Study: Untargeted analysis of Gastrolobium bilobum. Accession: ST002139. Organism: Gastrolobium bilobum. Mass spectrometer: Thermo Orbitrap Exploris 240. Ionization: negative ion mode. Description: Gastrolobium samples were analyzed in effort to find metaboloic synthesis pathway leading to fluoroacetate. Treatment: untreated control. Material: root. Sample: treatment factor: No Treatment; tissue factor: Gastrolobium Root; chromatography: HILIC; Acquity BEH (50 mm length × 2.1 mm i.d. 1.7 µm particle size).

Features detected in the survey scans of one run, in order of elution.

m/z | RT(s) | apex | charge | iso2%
226.9785 | 20 | 4.7e4 | - | -
157.0506 | 21 | 2.4e5 | - | -
311.1687 | 21 | 2.4e5 | - | -
297.1531 | 21 | 1.1e5 | - | -
245.1295 | 21 | 1.0e5 | - | -
126.9050 | 21 | 6.9e4 | - | -
258.9915 | 21 | 6.8e4 | - | -
293.1763 | 21 | 5.6e4 | - | -
304.1040 | 21 | 5.2e4 | - | -
196.8532 | 21 | 4.8e4 | - | -
97.0659 | 21 | 1.4e5 | - | -
169.8340 | 21 | 1.3e5 | - | -
241.9889 | 21 | 9.6e4 | - | -
244.0440 | 21 | 5.8e4 | - | -
255.0148 | 21 | 4.4e4 | - | -
173.0819 | 21 | 5.3e5 | 1 | -
128.9596 | 21 | 1.5e5 | - | -
231.0147 | 21 | 5.8e4 | - | -
129.9758 | 21 | 8.4e4 | - | -
201.0768 | 21 | 5.2e4 | - | -
194.8557 | 21 | 4.9e4 | - | -
390.8704 | 22 | 6.8e4 | - | -
272.0389 | 22 | 6.5e4 | - | -
176.0645 | 22 | 5.5e4 | - | -
131.0714 | 22 | 5.1e4 | - | -
267.9529 | 22 | 4.7e4 | - | -
228.9941 | 22 | 5.0e5 | 1 | -
166.0510 | 22 | 7.7e4 | - | -
143.8652 | 22 | 5.8e4 | - | -
213.8837 | 22 | 4.9e4 | - | -
230.0282 | 22 | 7.7e4 | - | -
522.1254 | 22 | 5.5e4 | - | -
119.9470 | 22 | 5.0e4 | - | -
82.9541 | 22 | 6.7e4 | - | -
183.0064 | 22 | 5.0e4 | - | -
132.8679 | 22 | 2.7e5 | - | -
261.0228 | 22 | 1.1e5 | - | -
193.0354 | 22 | 1.0e5 | - | -
101.0608 | 22 | 8.9e4 | - | -
244.9757 | 22 | 6.9e4 | - | -
587.1021 | 22 | 6.6e4 | - | -
320.0736 | 22 | 4.7e4 | - | -
210.0255 | 23 | 1.1e5 | - | -
509.0856 | 23 | 9.8e4 | 1 | -
136.8630 | 23 | 9.7e4 | - | -
155.8742 | 23 | 7.4e4 | - | -
254.0283 | 23 | 5.5e4 | - | -
71.0138 | 23 | 1.6e5 | - | -
543.1121 | 23 | 1.1e5 | 1 | -
213.0401 | 23 | 5.4e4 | - | -
465.0970 | 23 | 1.4e5 | - | -
147.0299 | 23 | 5.6e4 | - | -
213.0768 | 23 | 4.8e4 | - | -
215.0924 | 23 | 4.4e4 | - | -
519.1144 | 23 | 4.6e5 | 1 | 8
305.0069 | 23 | 1.0e5 | - | -
134.8652 | 23 | 2.1e5 | - | -
140.0353 | 23 | 6.0e4 | - | -
289.0330 | 23 | 2.4e5 | - | -
388.9581 | 23 | 7.8e4 | - | -
651.1720 | 23 | 7.6e4 | - | -
129.0193 | 23 | 7.2e4 | - | -
310.9417 | 23 | 6.1e4 | - | -
320.9707 | 24 | 3.7e5 | - | -
280.0310 | 24 | 1.1e5 | - | -
253.0352 | 24 | 5.3e4 | - | -
257.8191 | 24 | 3.1e5 | - | -
339.9446 | 24 | 1.4e5 | - | -
489.1038 | 24 | 1.2e5 | - | -
337.0566 | 24 | 1.2e5 | - | -
259.8163 | 24 | 1.2e5 | - | -
297.8690 | 24 | 9.9e4 | - | -
335.0388 | 24 | 6.0e4 | - | -
255.8221 | 24 | 3.2e5 | - | -
337.9606 | 24 | 1.4e5 | - | -
361.9737 | 24 | 1.1e5 | - | -
373.9372 | 24 | 1.0e5 | - | -
385.0354 | 24 | 6.9e4 | - | -
87.0087 | 24 | 6.7e4 | - | -
383.8841 | 24 | 1.3e5 | - | -
381.8871 | 24 | 1.2e5 | - | -
163.0401 | 24 | 1.0e5 | - | -
261.8924 | 24 | 1.0e5 | - | -
299.8662 | 24 | 9.0e4 | - | -
345.9105 | 24 | 8.5e4 | - | -
220.0377 | 24 | 7.7e4 | - | -
321.9731 | 24 | 7.3e4 | - | -
188.8947 | 24 | 7.2e4 | - | -
249.1530 | 24 | 6.0e4 | - | -
465.0798 | 24 | 3.1e5 | - | -
212.8848 | 24 | 3.0e5 | - | -
176.0478 | 24 | 1.9e5 | - | -
501.1515 | 24 | 1.3e5 | - | -
282.8410 | 24 | 9.7e4 | - | -
199.8050 | 24 | 7.7e4 | - | -
284.8381 | 24 | 6.9e4 | - | -
366.8573 | 24 | 6.7e4 | - | -
347.9077 | 24 | 6.3e4 | - | -
404.9519 | 24 | 5.6e4 | - | -
407.9786 | 24 | 4.9e4 | - | -
55.2618 | 24 | 4.5e4 | - | -
124.9837 | 24 | 5.1e5 | - | -
284.0413 | 24 | 4.9e5 | 1 | -
400.9561 | 24 | 3.9e5 | 1 | 35
224.8270 | 24 | 2.8e5 | - | -
222.8298 | 24 | 2.6e5 | - | -
186.8976 | 24 | 2.2e5 | - | -
481.0543 | 24 | 1.6e5 | 1 | -
168.8871 | 24 | 1.5e5 | - | -
287.0886 | 24 | 1.2e5 | - | -
342.0944 | 24 | 2.3e5 | - | -
372.9292 | 24 | 1.2e5 | - | -
367.0895 | 24 | 8.9e4 | - | -
132.0581 | 24 | 6.8e4 | - | -
316.9094 | 24 | 6.6e4 | - | -
251.8459 | 25 | 4.9e5 | - | -
321.9972 | 25 | 4.3e5 | - | -
506.0941 | 25 | 3.1e5 | - | -
406.9747 | 25 | 1.5e5 | - | -
391.0009 | 25 | 1.4e5 | - | -
463.1426 | 25 | 1.3e5 | 1 | -
237.8865 | 25 | 1.2e5 | - | -
226.8241 | 25 | 1.1e5 | - | -
163.9288 | 25 | 6.5e4 | - | -
323.9951 | 25 | 4.7e4 | - | -
159.8869 | 25 | 2.1e5 | - | -
253.8431 | 25 | 6.7e4 | - | -
399.9480 | 25 | 3.5e5 | - | -
161.8847 | 25 | 1.7e5 | - | -
188.9041 | 25 | 1.6e5 | - | -
225.0041 | 25 | 7.4e4 | - | -
278.8650 | 25 | 2.9e5 | - | -
181.0143 | 25 | 2.4e5 | - | -
193.9108 | 25 | 2.3e5 | - | -
243.8830 | 25 | 2.2e5 | - | -
103.9209 | 25 | 2.0e5 | - | -
153.0194 | 25 | 2.0e5 | - | -
149.9135 | 25 | 3.0e5 | - | -
332.8954 | 25 | 1.7e5 | - | -
60.4752 | 25 | 1.3e5 | - | -
66.0098 | 25 | 1.2e5 | - | -
290.9084 | 25 | 7.5e4 | - | -
286.8967 | 25 | 5.8e5 | - | -
343.9222 | 25 | 1.2e5 | - | -
146.9698 | 25 | 1.1e5 | - | -
103.9185 | 25 | 9.5e4 | - | -
252.9161 | 25 | 6.8e4 | - | -
62.9854 | 25 | 3.8e5 | - | -
186.9059 | 25 | 2.9e5 | - | -
226.9092 | 25 | 1.3e5 | - | -
163.9179 | 25 | 8.5e4 | - | -
212.9109 | 25 | 7.1e4 | - | -
147.9631 | 25 | 6.9e4 | - | -
225.8701 | 25 | 6.6e4 | - | -
258.9017 | 26 | 2.0e5 | - | -
227.0561 | 26 | 1.9e5 | - | -
251.8898 | 26 | 1.6e5 | - | -
209.9490 | 26 | 1.3e5 | - | -
121.0296 | 26 | 1.1e5 | - | -
253.8887 | 26 | 9.0e4 | - | -
301.8915 | 26 | 7.0e4 | - | -
249.8921 | 26 | 4.7e5 | - | -
273.8835 | 26 | 4.2e5 | - | -
266.9123 | 26 | 2.2e5 | - | -
269.9064 | 26 | 2.1e5 | - | -
169.0215 | 26 | 1.6e5 | - | -
211.9214 | 26 | 1.1e5 | - | -
191.0198 | 26 | 1.1e5 | - | -
263.9174 | 26 | 1.1e5 | - | -
246.9273 | 26 | 1.0e5 | - | -
202.0741 | 26 | 6.8e4 | - | -
202.9289 | 26 | 8.7e4 | - | -
260.8975 | 26 | 2.4e5 | - | -
224.8712 | 26 | 1.3e5 | - | -
360.9154 | 26 | 9.4e4 | - | -
93.0079 | 26 | 4.6e5 | - | -
299.8924 | 26 | 1.9e5 | - | -
206.9101 | 26 | 1.8e5 | - | -
394.1718 | 26 | 1.4e5 | - | -
201.9061 | 26 | 7.8e4 | - | -
226.8695 | 26 | 7.6e4 | - | -
382.8395 | 27 | 2.3e5 | - | -
279.9275 | 27 | 1.0e5 | - | -
232.8586 | 27 | 6.7e4 | - | -
142.9290 | 27 | 6.2e4 | - | -
204.0858 | 27 | 6.0e4 | - | -
224.9088 | 27 | 5.5e5 | - | -
246.8951 | 27 | 4.6e5 | - | -
244.9762 | 27 | 8.3e4 | - | -
163.9289 | 27 | 7.5e4 | - | -
334.8837 | 27 | 2.9e5 | - | -
396.1510 | 27 | 2.7e5 | - | -
316.9207 | 27 | 1.2e5 | - | -
290.9083 | 27 | 1.1e5 | - | -
323.9534 | 27 | 1.1e5 | - | -
224.8271 | 27 | 1.1e5 | - | -
60.4743 | 27 | 7.5e4 | - | -
231.9431 | 27 | 5.7e5 | - | -
288.9113 | 27 | 2.3e5 | - | -
148.9702 | 27 | 1.0e5 | - | -
219.9191 | 27 | 8.9e4 | - | -
304.0869 | 27 | 5.1e5 | - | -
389.0635 | 27 | 2.1e5 | - | -
365.8496 | 27 | 1.0e5 | - | -
284.9010 | 27 | 8.9e4 | - | -
236.8304 | 27 | 6.3e4 | - | -
184.0324 | 28 | 1.1e5 | - | -
405.0374 | 28 | 1.4e5 | - | -
236.0048 | 28 | 8.5e4 | - | -
201.0769 | 28 | 7.3e4 | - | -
283.9888 | 28 | 5.8e4 | - | -
249.9223 | 28 | 2.0e5 | - | -
316.9314 | 28 | 1.7e5 | - | -
68.0016 | 28 | 1.4e5 | - | -
164.9380 | 28 | 1.2e5 | - | -
466.0990 | 28 | 1.2e5 | - | -
213.0405 | 28 | 9.5e4 | - | -
242.9066 | 28 | 9.0e4 | - | -
282.8408 | 28 | 8.2e4 | - | -
281.0417 | 28 | 2.4e5 | - | -
247.8992 | 28 | 1.7e5 | - | -
368.9662 | 28 | 1.1e5 | - | -
253.8888 | 28 | 9.1e4 | - | -
126.9050 | 28 | 8.7e4 | - | -
416.8198 | 28 | 8.0e4 | - | -
227.0602 | 28 | 1.5e5 | - | -
197.9066 | 28 | 1.3e5 | - | -
226.8695 | 28 | 8.9e4 | - | -
145.9186 | 28 | 6.1e4 | - | -
98.9392 | 29 | 7.2e4 | - | -
75.0088 | 29 | 7.0e4 | - | -
241.9153 | 29 | 3.7e5 | - | -
237.8865 | 29 | 1.3e5 | - | -
147.9629 | 29 | 7.1e4 | - | -
245.9028 | 29 | 5.4e5 | - | -
362.0730 | 29 | 2.8e5 | 1 | -
222.8741 | 29 | 1.3e5 | - | -
220.9271 | 29 | 1.0e5 | - | -
228.9046 | 29 | 7.6e4 | - | -
259.8777 | 29 | 3.0e5 | - | -
182.9935 | 29 | 2.3e5 | - | -
373.8088 | 29 | 1.2e5 | - | -
66.0098 | 29 | 1.0e5 | - | -
212.9109 | 29 | 9.8e4 | - | -
129.9759 | 29 | 6.7e4 | - | -
142.9290 | 29 | 6.6e4 | - | -
159.9192 | 29 | 2.1e5 | - | -
227.0558 | 29 | 1.7e5 | - | -
252.9161 | 29 | 1.0e5 | - | -
284.9010 | 29 | 1.0e5 | - | -
163.9120 | 29 | 1.5e5 | - | -
278.0680 | 29 | 1.3e5 | - | -
261.8746 | 29 | 1.1e5 | - | -
399.8296 | 29 | 1.1e5 | - | -
191.0199 | 29 | 8.8e4 | - | -
236.9527 | 29 | 7.4e4 | - | -
351.8605 | 29 | 7.0e4 | - | -
194.9058 | 29 | 3.3e5 | - | -
115.9208 | 29 | 1.7e5 | - | -
233.8785 | 29 | 1.1e5 | - | -
162.9138 | 30 | 4.8e5 | - | -
134.8947 | 30 | 4.0e5 | - | -
402.8381 | 30 | 1.2e5 | - | -
333.8999 | 30 | 1.0e5 | - | -
190.9165 | 30 | 7.9e4 | - | -
267.9714 | 30 | 7.6e4 | - | -
111.0087 | 30 | 6.4e4 | - | -
247.9175 | 30 | 3.3e5 | - | -
250.0721 | 30 | 1.9e5 | - | -
294.0621 | 30 | 1.8e5 | - | -
283.9024 | 30 | 1.2e5 | - | -
239.9113 | 30 | 8.2e4 | - | -
332.8840 | 30 | 6.3e4 | - | -
510.1303 | 30 | 5.0e4 | - | -
304.0780 | 30 | 2.5e5 | - | -
177.9085 | 30 | 1.2e5 | - | -
204.9320 | 30 | 1.2e5 | - | -
348.8691 | 30 | 7.8e4 | - | -
242.9066 | 30 | 6.9e4 | - | -
246.8646 | 30 | 6.5e4 | - | -
313.9350 | 30 | 1.4e5 | - | -
290.0702 | 30 | 1.3e5 | - | -
241.8737 | 30 | 8.6e4 | - | -
208.0323 | 30 | 3.6e5 | - | -
203.0309 | 30 | 1.9e5 | - | -
385.8476 | 30 | 1.4e5 | - | -
379.0395 | 30 | 5.7e4 | - | -
311.8570 | 31 | 2.4e5 | - | -
136.8917 | 31 | 1.5e5 | - | -
163.8974 | 31 | 1.1e5 | - | -
425.1351 | 31 | 7.6e4 | - | -
244.9037 | 31 | 7.0e4 | - | -
263.0158 | 31 | 6.0e4 | - | -
283.9889 | 31 | 5.9e4 | - | -
418.0991 | 31 | 1.7e5 | - | -
352.9924 | 31 | 1.1e5 | - | -
319.8888 | 31 | 1.0e5 | - | -
244.9854 | 31 | 9.9e4 | - | -
225.8699 | 31 | 8.2e4 | - | -
223.8723 | 31 | 3.9e5 | - | -
129.9364 | 31 | 1.5e5 | - | -
383.8478 | 31 | 7.3e4 | - | -
98.9392 | 31 | 6.2e4 | - | -
232.8588 | 31 | 5.7e4 | - | -
212.8847 | 31 | 3.1e5 | - | -
282.8411 | 31 | 1.8e5 | - | -
284.8380 | 31 | 1.5e5 | - | -
197.8523 | 31 | 8.6e4 | - | -
199.8051 | 31 | 8.2e4 | - | -
226.8241 | 31 | 7.0e4 | - | -
222.8298 | 31 | 1.8e5 | - | -
215.8808 | 31 | 1.6e5 | - | -
301.8632 | 31 | 7.1e4 | - | -
224.8270 | 31 | 1.7e5 | - | -
204.0856 | 31 | 7.5e4 | - | -
188.8947 | 31 | 7.5e4 | - | -
99.9258 | 31 | 7.3e4 | - | -
157.0507 | 31 | 5.7e4 | - | -
122.8945 | 31 | 5.7e4 | - | -
201.0769 | 31 | 5.7e4 | - | -
369.8712 | 31 | 4.4e4 | - | -
261.8924 | 32 | 2.3e5 | - | -
263.8900 | 32 | 1.5e5 | - | -
195.8108 | 32 | 1.3e5 | - | -
292.8963 | 32 | 1.3e5 | - | -
116.0353 | 32 | 1.2e5 | - | -
229.9010 | 32 | 1.0e5 | - | -
153.8686 | 32 | 7.4e4 | - | -
252.9162 | 32 | 4.5e4 | - | -
257.8192 | 32 | 5.8e5 | - | -
299.8662 | 32 | 1.6e5 | - | -
197.8079 | 32 | 1.5e5 | - | -
168.8871 | 32 | 1.4e5 | - | -
186.8976 | 32 | 2.1e5 | - | -
297.8692 | 32 | 1.6e5 | - | -
366.8574 | 32 | 8.3e4 | - | -
196.8532 | 32 | 1.4e5 | - | -
355.1035 | 32 | 9.3e4 | - | -
315.8333 | 32 | 5.0e4 | - | -
213.8836 | 32 | 1.9e5 | - | -
259.8161 | 32 | 1.8e5 | - | -
155.8657 | 32 | 4.6e4 | - | -
218.8762 | 32 | 4.6e4 | - | -
194.8557 | 32 | 1.5e5 | - | -
163.9288 | 32 | 7.6e4 | - | -
198.8506 | 32 | 6.0e4 | - | -
146.9386 | 33 | 3.9e5 | - | -
302.0883 | 33 | 8.0e4 | - | -
207.9186 | 33 | 3.4e5 | - | -
449.1859 | 33 | 8.8e4 | - | -
239.0925 | 33 | 1.9e5 | 1 | -
142.9290 | 33 | 7.1e4 | - | -
394.1718 | 33 | 6.0e4 | - | -
185.8656 | 33 | 9.4e4 | - | -
431.1922 | 33 | 9.1e4 | 1 | -
265.8773 | 33 | 5.5e4 | - | -
377.1817 | 33 | 5.4e4 | - | -
448.1825 | 33 | 3.3e5 | - | -
447.1343 | 34 | 8.2e4 | - | -
140.0353 | 34 | 1.9e5 | - | -
210.8673 | 34 | 4.4e4 | - | -
492.1148 | 34 | 3.6e5 | - | -
129.9758 | 34 | 1.1e5 | - | -
228.0878 | 34 | 9.0e4 | - | -
291.0834 | 34 | 1.2e5 | - | -
254.0283 | 34 | 7.2e4 | - | -
213.8795 | 34 | 5.0e4 | - | -
475.1246 | 34 | 1.6e5 | 1 | -
158.0459 | 34 | 9.8e4 | - | -
493.1183 | 34 | 8.1e4 | - | -
537.1080 | 35 | 9.8e4 | - | -
519.1143 | 35 | 1.5e5 | 1 | -
101.9338 | 35 | 1.2e5 | - | -
161.0456 | 35 | 5.5e4 | - | -
221.0410 | 35 | 1.3e5 | - | -
272.0389 | 35 | 7.4e4 | - | -
204.0513 | 35 | 7.0e4 | - | -
281.0416 | 35 | 4.5e4 | - | -
231.9435 | 35 | 8.0e4 | - | -
536.1046 | 35 | 3.0e5 | - | -
174.0561 | 35 | 4.6e4 | - | -
197.8898 | 35 | 1.4e5 | - | -
396.1510 | 35 | 7.7e4 | - | -
218.0458 | 35 | 7.7e4 | - | -
190.0510 | 35 | 6.3e4 | - | -
201.9575 | 35 | 5.7e4 | - | -
191.0350 | 35 | 6.9e4 | - | -
157.9676 | 35 | 6.6e4 | - | -
190.9654 | 35 | 6.1e4 | - | -
185.9626 | 35 | 4.8e4 | - | -
267.9712 | 35 | 4.7e4 | - | -
118.9925 | 36 | 3.0e5 | - | -
173.9625 | 36 | 1.3e5 | - | -
275.9061 | 36 | 7.9e4 | - | -
163.0401 | 36 | 7.4e4 | - | -
184.9843 | 36 | 4.7e4 | - | -
227.0537 | 36 | 4.6e4 | - | -
237.0405 | 36 | 1.6e5 | - | -
95.0138 | 36 | 1.3e5 | - | -
247.9623 | 36 | 1.3e5 | - | -
